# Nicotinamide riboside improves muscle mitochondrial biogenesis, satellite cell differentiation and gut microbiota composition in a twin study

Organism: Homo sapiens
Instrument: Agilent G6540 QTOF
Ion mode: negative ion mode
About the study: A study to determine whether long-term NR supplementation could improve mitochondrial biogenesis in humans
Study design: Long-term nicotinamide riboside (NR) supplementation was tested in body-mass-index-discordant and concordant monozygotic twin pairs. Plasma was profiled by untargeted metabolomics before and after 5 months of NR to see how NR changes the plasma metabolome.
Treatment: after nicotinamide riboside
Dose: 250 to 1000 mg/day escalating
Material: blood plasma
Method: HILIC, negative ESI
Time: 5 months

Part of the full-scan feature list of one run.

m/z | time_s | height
320.999 | 351 | 9.1e2
434.998 | 351 | 9.0e2
500.996 | 351 | 8.7e2
259.001 | 351 | 8.2e2
580.995 | 351 | 9.0e2
330.988 | 352 | 1.0e3
226.993 | 352 | 9.5e2
464.998 | 352 | 9.1e2
423.001 | 353 | 9.5e2
408.993 | 353 | 1.2e3
450.995 | 353 | 9.3e2
256.987 | 354 | 8.8e2
664.999 | 354 | 8.6e2
468.993 | 354 | 8.2e2
534.994 | 354 | 9.9e2
622.992 | 354 | 8.2e2
488.990 | 354 | 8.2e2
524.997 | 355 | 9.5e2
654.997 | 355 | 8.8e2
202.996 | 355 | 8.6e2
456.994 | 356 | 8.9e2
430.992 | 356 | 8.7e2
625.000 | 356 | 8.4e2
388.993 | 356 | 1.0e3
416.997 | 356 | 9.5e2
472.995 | 356 | 9.5e2
396.994 | 356 | 9.1e2
415.000 | 356 | 8.9e2
358.996 | 357 | 1.2e3
230.986 | 357 | 9.3e2
412.993 | 357 | 9.2e2
751.006 | 357 | 8.5e2
554.993 | 357 | 8.3e2
494.994 | 357 | 8.2e2
344.985 | 358 | 1.1e3
334.994 | 358 | 9.3e2
633.000 | 358 | 8.4e2
386.990 | 358 | 1.1e3
362.990 | 358 | 1.0e3
400.993 | 358 | 9.6e2
733.006 | 358 | 8.7e2
562.995 | 358 | 8.7e2
649.002 | 358 | 8.4e2
663.002 | 359 | 8.6e2
466.995 | 359 | 9.8e2
480.998 | 359 | 8.1e2
554.999 | 360 | 1.0e3
679.002 | 360 | 9.4e2
333.000 | 361 | 1.1e3
448.999 | 361 | 9.1e2
482.989 | 361 | 8.8e2
374.991 | 361 | 1.2e3
354.987 | 361 | 8.2e2
594.993 | 362 | 8.4e2
542.994 | 362 | 8.4e2
309.001 | 362 | 1.0e3
540.995 | 362 | 8.3e2
697.002 | 363 | 9.9e2
694.991 | 363 | 9.1e2
316.992 | 364 | 1.2e3
318.988 | 364 | 9.5e2
485.001 | 364 | 8.6e2
440.998 | 364 | 8.3e2
536.999 | 364 | 8.3e2
585.002 | 364 | 1.2e3
406.994 | 364 | 1.1e3
400.990 | 364 | 1.1e3
446.996 | 364 | 9.5e2
517.001 | 364 | 8.7e2
558.999 | 364 | 8.5e2
336.992 | 364 | 8.3e2
454.995 | 365 | 1.0e3
530.997 | 365 | 1.1e3
368.986 | 365 | 1.1e3
486.999 | 365 | 9.0e2
717.004 | 365 | 8.5e2
548.997 | 365 | 8.4e2
364.998 | 366 | 9.3e2
314.995 | 366 | 9.0e2
615.004 | 367 | 1.1e3
458.991 | 367 | 1.0e3
334.993 | 367 | 8.6e2
604.999 | 367 | 8.6e2
404.992 | 368 | 1.2e3
376.988 | 368 | 9.2e2
421.000 | 369 | 8.2e2
326.993 | 370 | 1.1e3
799.001 | 370 | 8.6e2
408.993 | 371 | 1.1e3
92.007 | 371 | 8.3e2
478.996 | 372 | 9.2e2
256.986 | 372 | 9.1e2
470.992 | 372 | 8.3e2
258.999 | 373 | 9.2e2
502.997 | 373 | 1.0e3
372.997 | 373 | 1.0e3
338.996 | 373 | 9.8e2
468.994 | 373 | 8.8e2
686.998 | 373 | 8.3e2
494.994 | 374 | 9.0e2
538.996 | 374 | 8.5e2
268.987 | 375 | 1.1e3
314.989 | 375 | 1.0e3
452.997 | 375 | 9.8e2
350.993 | 375 | 1.2e3
545.001 | 375 | 1.1e3
372.991 | 375 | 1.1e3
438.996 | 375 | 1.0e3
557.000 | 375 | 9.6e2
424.990 | 375 | 9.4e2
378.996 | 375 | 9.3e2
482.995 | 375 | 9.1e2
316.987 | 375 | 8.9e2
340.999 | 375 | 8.8e2
501.002 | 375 | 8.5e2
701.005 | 375 | 8.3e2
520.996 | 375 | 8.2e2
281.036 | 376 | 1.3e3
394.991 | 376 | 1.3e3
440.996 | 376 | 1.2e3
417.000 | 376 | 1.2e3
381.100 | 376 | 1.2e3
332.998 | 376 | 1.0e3
334.998 | 376 | 1.0e3
388.996 | 376 | 9.6e2
434.994 | 376 | 9.5e2
484.999 | 376 | 9.0e2
559.004 | 376 | 9.0e2
548.996 | 376 | 9.0e2
492.999 | 376 | 8.5e2
252.992 | 376 | 8.5e2
342.991 | 376 | 1.1e3
386.991 | 376 | 1.1e3
284.997 | 376 | 1.1e3
300.993 | 376 | 9.9e2
471.004 | 376 | 9.3e2
488.994 | 376 | 8.8e2
586.998 | 376 | 8.6e2
564.997 | 376 | 8.4e2
581.000 | 377 | 1.0e3
508.992 | 377 | 9.4e2
561.001 | 377 | 9.3e2
528.999 | 377 | 8.9e2
572.997 | 377 | 8.2e2
324.993 | 378 | 1.1e3
396.994 | 378 | 9.8e2
550.993 | 378 | 8.9e2
512.994 | 378 | 8.8e2
583.000 | 378 | 8.7e2
761.006 | 378 | 8.7e2
442.996 | 378 | 8.7e2
308.999 | 378 | 1.1e3
430.996 | 378 | 8.9e2
334.990 | 378 | 8.8e2
399.002 | 378 | 8.6e2
104.035 | 379 | 1.1e3
596.999 | 379 | 9.3e2
480.996 | 379 | 9.3e2
376.995 | 380 | 1.0e3
368.990 | 380 | 9.6e2
516.995 | 380 | 9.5e2
719.005 | 380 | 8.9e2
382.999 | 380 | 8.5e2
736.998 | 380 | 8.2e2
418.995 | 380 | 1.1e3
500.994 | 380 | 8.7e2
314.992 | 381 | 1.0e3
498.996 | 381 | 9.3e2
250.993 | 381 | 9.2e2
971.019 | 381 | 8.3e2
572.992 | 381 | 8.2e2
357.000 | 382 | 1.2e3
600.993 | 382 | 9.1e2
526.997 | 382 | 8.6e2
274.995 | 383 | 9.0e2
396.990 | 383 | 8.8e2
334.995 | 383 | 8.5e2
636.996 | 383 | 8.5e2
464.994 | 383 | 9.6e2
460.987 | 383 | 9.4e2
336.992 | 383 | 9.3e2
710.997 | 383 | 9.1e2
713.998 | 383 | 8.8e2
291.083 | 384 | 1.2e3
1033.993 | 384 | 1.1e3
374.989 | 384 | 1.0e3
1405.012 | 384 | 9.7e2
378.991 | 384 | 8.7e2
1381.025 | 384 | 8.5e2
1382.023 | 384 | 1.2e3
566.995 | 384 | 8.8e2
254.990 | 384 | 8.4e2
587.004 | 384 | 8.2e2
376.991 | 385 | 1.1e3
1057.998 | 385 | 1.0e3
472.996 | 386 | 1.0e3
456.995 | 386 | 9.5e2
607.001 | 386 | 8.6e2
594.998 | 386 | 8.5e2
318.986 | 386 | 1.0e3
